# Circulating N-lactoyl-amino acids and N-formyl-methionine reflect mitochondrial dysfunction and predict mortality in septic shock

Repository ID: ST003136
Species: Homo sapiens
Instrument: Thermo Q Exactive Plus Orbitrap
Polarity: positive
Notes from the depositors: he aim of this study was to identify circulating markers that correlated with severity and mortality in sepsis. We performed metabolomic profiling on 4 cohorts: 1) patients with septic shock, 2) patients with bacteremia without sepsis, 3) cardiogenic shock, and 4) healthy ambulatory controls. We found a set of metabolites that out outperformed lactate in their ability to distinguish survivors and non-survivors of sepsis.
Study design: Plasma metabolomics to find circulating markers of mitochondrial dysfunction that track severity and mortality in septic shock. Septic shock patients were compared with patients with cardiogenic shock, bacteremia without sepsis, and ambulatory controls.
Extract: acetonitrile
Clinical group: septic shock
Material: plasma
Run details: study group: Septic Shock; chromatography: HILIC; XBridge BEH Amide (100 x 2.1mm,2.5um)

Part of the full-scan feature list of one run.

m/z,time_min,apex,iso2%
110.071,3.07,6.0e4,-
295.105,3.09,5.0e5,8
315.202,3.09,3.2e5,-
291.131,3.09,1.3e5,-
535.273,3.09,7.2e4,-
243.109,3.09,6.5e4,-
305.197,3.09,5.7e4,-
181.061,3.11,7.8e5,-
175.002,3.11,4.5e5,-
224.029,3.11,3.7e5,-
110.035,3.11,1.5e5,-
441.124,3.11,1.5e5,-
104.992,3.11,1.2e5,-
127.061,3.11,1.2e5,-
126.066,3.11,1.1e5,-
437.120,3.11,8.2e4,-
240.003,3.11,7.4e4,-
200.054,3.11,7.0e4,-
135.055,3.11,6.1e4,-
398.078,3.11,6.0e4,-
180.102,3.13,1.0e6,-
421.146,3.13,5.2e5,-
138.043,3.13,2.1e5,-
198.112,3.13,2.0e5,-
111.092,3.13,8.1e4,-
110.060,3.15,6.3e5,-
306.170,3.15,1.6e5,-
269.149,3.15,1.5e5,-
443.128,3.15,1.0e5,-
402.284,3.15,9.5e4,-
252.207,3.15,8.5e4,-
98.071,3.15,5.8e4,-
257.113,3.17,9.4e5,-
396.162,3.17,9.3e5,-
384.223,3.17,3.1e5,-
113.034,3.17,2.9e5,-
274.201,3.17,2.7e5,-
138.055,3.17,2.4e5,-
303.108,3.17,1.8e5,-
80.948,3.17,1.4e5,-
205.122,3.17,1.3e5,-
399.163,3.17,7.9e4,-
172.119,3.19,8.5e5,-
370.171,3.19,7.7e5,-
158.118,3.19,5.5e5,-
176.070,3.19,5.0e5,-
194.006,3.19,2.7e5,-
194.118,3.19,1.2e5,-
152.022,3.21,1.0e6,-
114.055,3.21,9.4e5,-
177.074,3.21,2.9e5,-
209.981,3.21,2.4e5,-
114.056,3.23,1.0e6,-
114.076,3.23,8.5e5,-
86.071,3.23,6.4e5,-
420.124,3.23,3.9e5,-
309.062,3.23,3.9e5,-
307.065,3.25,9.5e5,-
226.082,3.25,5.7e5,-
302.196,3.25,4.6e5,-
100.075,3.25,4.2e5,-
265.081,3.25,1.8e5,-
365.024,3.25,1.6e5,-
170.092,3.27,2.1e5,-
227.134,3.29,1.2e6,-
112.050,3.29,5.4e5,-
371.166,3.29,4.1e5,-
331.230,3.29,2.3e5,-
71.048,3.29,2.3e5,-
339.141,3.31,9.9e5,-
86.071,3.31,8.3e5,-
99.043,3.31,6.0e5,-
155.092,3.31,3.3e5,-
256.300,3.31,1.9e5,-
164.053,3.32,3.1e5,-
114.084,3.34,1.1e6,-
96.044,3.34,9.5e5,-
114.047,3.34,9.2e5,-
102.066,3.34,4.3e5,-
358.208,3.36,3.5e5,-
200.074,3.36,2.6e5,-
425.189,3.38,9.2e5,-
330.227,3.38,8.5e5,-
512.223,3.38,3.3e5,-
80.948,3.38,3.1e5,-
358.258,3.38,1.1e5,-
180.088,3.40,1.1e6,-
272.185,3.40,5.6e5,-
142.086,3.40,3.4e5,-
220.136,3.40,1.9e5,-
291.235,3.40,1.6e5,-
607.059,3.40,1.4e5,-
203.110,3.40,6.1e4,-
229.082,3.42,4.6e5,-
418.196,3.42,2.1e5,-
223.096,3.42,2.0e5,-
137.071,3.42,1.9e5,-
152.107,3.42,1.8e5,-
269.074,3.42,1.8e5,-
113.034,3.42,1.2e5,-
196.097,3.42,8.1e4,-
230.140,3.42,7.2e4,-
315.202,3.42,6.1e4,-
133.049,3.44,3.2e5,-
211.071,3.44,2.4e5,-
157.061,3.44,2.3e5,-
240.123,3.44,1.9e5,-
97.028,3.44,1.7e5,-
160.133,3.44,1.5e5,-
518.159,3.44,1.5e5,-
278.069,3.44,1.3e5,-
177.127,3.44,1.1e5,-
292.154,3.44,1.0e5,-
585.270,3.44,8.2e4,-
258.146,3.44,7.9e4,-
100.112,3.46,3.6e5,-
156.077,3.46,2.1e5,-
182.117,3.46,2.1e5,-
115.039,3.46,2.0e5,-
369.129,3.46,1.4e5,-
156.138,3.46,1.3e5,-
95.013,3.48,5.8e5,-
125.163,3.48,3.2e5,-
159.051,3.48,3.1e5,-
205.122,3.48,2.6e5,-
122.023,3.48,2.4e5,-
190.086,3.48,2.3e5,-
174.149,3.48,2.1e5,-
135.055,3.48,1.5e5,-
176.128,3.48,1.4e5,-
201.087,3.48,8.0e4,-
152.057,3.48,7.8e4,-
83.085,3.48,7.4e4,-
259.092,3.48,7.4e4,-
111.081,3.48,7.4e4,-
376.096,3.50,6.1e5,-
224.128,3.50,3.4e5,-
121.040,3.50,3.0e5,-
174.112,3.50,2.5e5,-
269.149,3.50,2.4e5,-
207.059,3.50,1.7e5,-
156.102,3.50,1.7e5,-
334.091,3.50,1.6e5,-
127.073,3.50,1.6e5,-
128.143,3.50,1.4e5,-
232.027,3.50,1.3e5,-
200.128,3.50,1.2e5,-
318.227,3.50,1.1e5,-
177.054,3.50,9.9e4,-
447.051,3.50,7.9e4,-
164.092,3.50,5.7e4,-
377.145,3.52,3.1e5,-
143.081,3.52,2.4e5,-
150.091,3.52,1.6e5,-
200.091,3.52,9.4e4,-
192.102,3.52,9.1e4,-
228.032,3.52,8.6e4,-
361.273,3.52,8.0e4,-
160.120,3.52,6.7e4,-
603.292,3.54,4.2e5,-
258.170,3.54,3.7e5,-
621.303,3.54,2.7e5,-
171.087,3.54,2.5e5,-
206.102,3.54,2.4e5,-
149.071,3.54,1.2e5,-
188.092,3.54,1.1e5,-
87.092,3.54,9.8e4,-
126.066,3.56,6.6e5,-
128.107,3.56,2.0e5,-
99.044,3.56,1.6e5,-
182.052,3.56,1.0e5,-
584.258,3.56,9.6e4,-
143.118,3.56,8.6e4,-
210.076,3.56,7.0e4,-
134.096,3.56,6.4e4,-
150.112,3.58,7.6e5,-
154.072,3.58,5.6e5,-
159.117,3.58,5.2e5,-
133.032,3.58,5.1e5,-
298.114,3.58,4.5e5,-
240.159,3.58,2.5e5,-
285.026,3.58,2.0e5,-
207.049,3.58,1.9e5,-
271.165,3.58,1.8e5,-
142.061,3.58,1.7e5,-
124.076,3.58,1.6e5,-
137.107,3.58,1.5e5,-
123.092,3.58,1.4e5,-
579.292,3.58,1.4e5,-
158.117,3.58,1.3e5,-
597.303,3.58,1.2e5,-
113.107,3.58,9.9e4,-
95.024,3.58,9.3e4,-
103.021,3.58,9.3e4,-
245.095,3.58,8.7e4,-
115.021,3.58,8.3e4,-
115.073,3.58,8.2e4,-
110.071,3.58,7.7e4,-
234.041,3.58,7.2e4,-
120.011,3.58,7.1e4,-
402.285,3.58,7.1e4,-
182.067,3.60,9.0e5,-
177.043,3.60,7.4e5,-
393.050,3.60,7.3e5,-
381.154,3.60,5.4e5,-
167.091,3.60,5.2e5,-
185.067,3.60,4.5e5,-
166.123,3.60,2.8e5,-
167.056,3.60,2.5e5,-
244.093,3.60,2.3e5,-
721.054,3.60,2.1e5,-
192.069,3.60,2.0e5,-
344.041,3.60,2.0e5,-
158.081,3.60,1.8e5,-
129.055,3.60,1.3e5,-
111.092,3.60,1.3e5,-
206.045,3.60,1.3e5,-
289.041,3.60,1.2e5,-
399.164,3.60,1.2e5,-
374.253,3.60,1.0e5,-
150.058,3.60,1.0e5,-
397.044,3.60,9.8e4,-
144.102,3.60,8.9e4,-
167.118,3.60,7.8e4,-
130.159,3.60,6.0e4,-
101.060,3.60,5.8e4,-
446.053,3.62,1.1e6,-
197.128,3.62,9.4e5,-
342.044,3.62,7.7e5,-
448.050,3.62,7.1e5,-
391.053,3.62,7.1e5,-
227.175,3.62,6.5e5,-
301.139,3.62,6.3e5,-
285.047,3.62,6.2e5,-
499.056,3.62,5.9e5,-
91.054,3.62,4.4e5,-
133.043,3.62,3.9e5,-
442.059,3.62,3.8e5,-
395.047,3.62,3.7e5,-
283.049,3.62,3.7e5,-
287.044,3.62,3.6e5,-
509.334,3.62,3.5e5,-
344.134,3.62,3.5e5,-
389.056,3.62,3.5e5,-
450.047,3.62,3.2e5,-
228.123,3.62,3.1e5,-
707.075,3.62,3.0e5,-
552.059,3.62,2.7e5,-
151.075,3.62,2.7e5,-
128.045,3.62,2.5e5,-
147.065,3.62,2.5e5,-
553.058,3.62,2.2e5,-
259.103,3.62,2.0e5,-
83.049,3.62,1.9e5,-
227.139,3.62,1.6e5,-
658.065,3.62,1.4e5,-
79.228,3.62,1.3e5,-
230.046,3.62,1.1e5,-
79.450,3.62,1.1e5,-
79.006,3.62,1.0e5,-
146.060,3.62,1.0e5,-
556.053,3.62,1.0e5,-
147.044,3.62,9.8e4,-
555.055,3.62,9.0e4,-
184.118,3.62,8.2e4,-
609.055,3.62,7.7e4,-
445.053,3.62,7.6e4,-
380.191,3.62,7.1e4,-
251.114,3.62,7.0e4,-
303.100,3.62,6.4e4,-
136.062,3.62,6.4e4,-
723.051,3.62,5.8e4,-
464.191,3.64,1.2e6,-
179.040,3.64,6.7e5,-
149.023,3.64,6.6e5,-
244.131,3.64,4.5e5,-
297.144,3.64,3.9e5,-
458.347,3.64,3.4e5,-
97.065,3.64,2.4e5,-
269.113,3.64,2.0e5,-
478.197,3.64,1.6e5,-
167.034,3.64,1.5e5,-
254.102,3.64,1.2e5,-
354.175,3.64,1.1e5,-
141.999,3.64,1.1e5,-
309.133,3.64,9.9e4,-
88.063,3.64,8.6e4,-
219.076,3.64,8.5e4,-
201.112,3.64,6.9e4,-
875.070,3.64,6.4e4,-
385.112,3.64,6.2e4,-
332.243,3.66,6.3e5,-
83.060,3.66,4.3e5,-
101.071,3.66,3.4e5,-
112.087,3.66,1.5e5,-
342.177,3.66,1.4e5,-
320.014,3.66,1.2e5,-
148.043,3.66,8.7e4,-
505.047,3.66,7.4e4,-
444.056,3.68,1.1e6,-
124.039,3.68,1.0e6,-
247.108,3.68,9.9e5,-
152.034,3.68,7.5e5,-
134.060,3.68,6.1e5,-
497.059,3.68,4.5e5,-
501.053,3.68,4.4e5,-
266.115,3.68,4.4e5,-
171.076,3.68,3.6e5,-
364.161,3.68,3.1e5,-
207.113,3.68,2.4e5,-
716.061,3.68,2.3e5,-
503.050,3.68,2.2e5,-
554.056,3.68,2.2e5,-
495.062,3.68,1.6e5,-
205.064,3.68,1.5e5,-
219.113,3.68,1.4e5,-
241.118,3.68,1.2e5,-
113.023,3.68,1.2e5,-
150.055,3.68,1.1e5,-
213.160,3.68,1.0e5,-
873.075,3.68,9.8e4,-
125.107,3.68,9.7e4,-
180.102,3.68,8.4e4,-
872.076,3.68,7.2e4,-
507.129,3.70,9.5e5,-
153.055,3.70,8.2e5,-
136.076,3.70,6.3e5,-
71.060,3.70,5.1e5,-
152.071,3.70,5.0e5,-
378.176,3.70,4.1e5,-
227.048,3.70,3.6e5,-
126.022,3.70,3.4e5,-
102.128,3.70,2.6e5,-
211.060,3.70,2.5e5,-
101.048,3.70,2.5e5,-
178.123,3.70,1.4e5,-
317.123,3.70,1.4e5,-
341.086,3.70,1.3e5,-
249.112,3.70,1.3e5,-
203.106,3.70,1.2e5,-
168.032,3.70,1.2e5,-
266.149,3.70,9.7e4,-
159.076,3.70,9.4e4,-
339.047,3.70,9.0e4,-
155.056,3.72,1.1e6,-
140.016,3.72,1.0e6,-
198.062,3.72,9.8e5,-
295.074,3.72,7.9e5,-
166.032,3.72,5.8e5,-
74.096,3.72,5.3e5,-
182.081,3.72,4.7e5,-
225.069,3.72,3.9e5,-
312.078,3.72,3.6e5,-
89.084,3.72,3.5e5,-
198.043,3.72,3.1e5,-
114.055,3.72,3.1e5,-
167.107,3.72,2.9e5,-
227.128,3.72,2.9e5,-
224.092,3.72,2.7e5,-
164.037,3.72,2.7e5,-
311.069,3.72,2.6e5,-
127.050,3.72,2.5e5,-
203.048,3.72,2.4e5,-
325.128,3.72,2.2e5,-
166.086,3.72,2.1e5,-
214.107,3.72,1.9e5,-
185.117,3.72,1.8e5,-
96.044,3.72,1.8e5,-
253.064,3.72,1.6e5,-
217.107,3.72,1.6e5,-
201.164,3.72,1.5e5,-
145.032,3.72,1.5e5,-
184.043,3.72,1.5e5,-
219.174,3.72,1.5e5,-
174.076,3.72,1.4e5,-
122.027,3.72,1.4e5,-
536.133,3.72,1.4e5,-
192.065,3.72,1.3e5,-
210.076,3.72,1.3e5,-
137.060,3.72,1.3e5,-
167.070,3.72,1.2e5,-
165.054,3.72,1.2e5,-
187.096,3.72,1.2e5,-
133.101,3.72,1.1e5,-
250.111,3.72,1.1e5,-
123.081,3.72,1.1e5,-
277.143,3.72,1.0e5,-
267.159,3.72,1.0e5,-
127.075,3.72,9.8e4,-
146.081,3.72,9.7e4,-
154.050,3.72,8.3e4,-
120.081,3.72,8.0e4,-
111.080,3.72,7.4e4,-
195.138,3.72,6.9e4,-
90.055,3.72,6.6e4,-
206.085,3.74,9.8e5,-
236.095,3.74,8.9e5,-
170.117,3.74,8.5e5,-
144.065,3.74,7.8e5,-
151.039,3.74,7.8e5,-
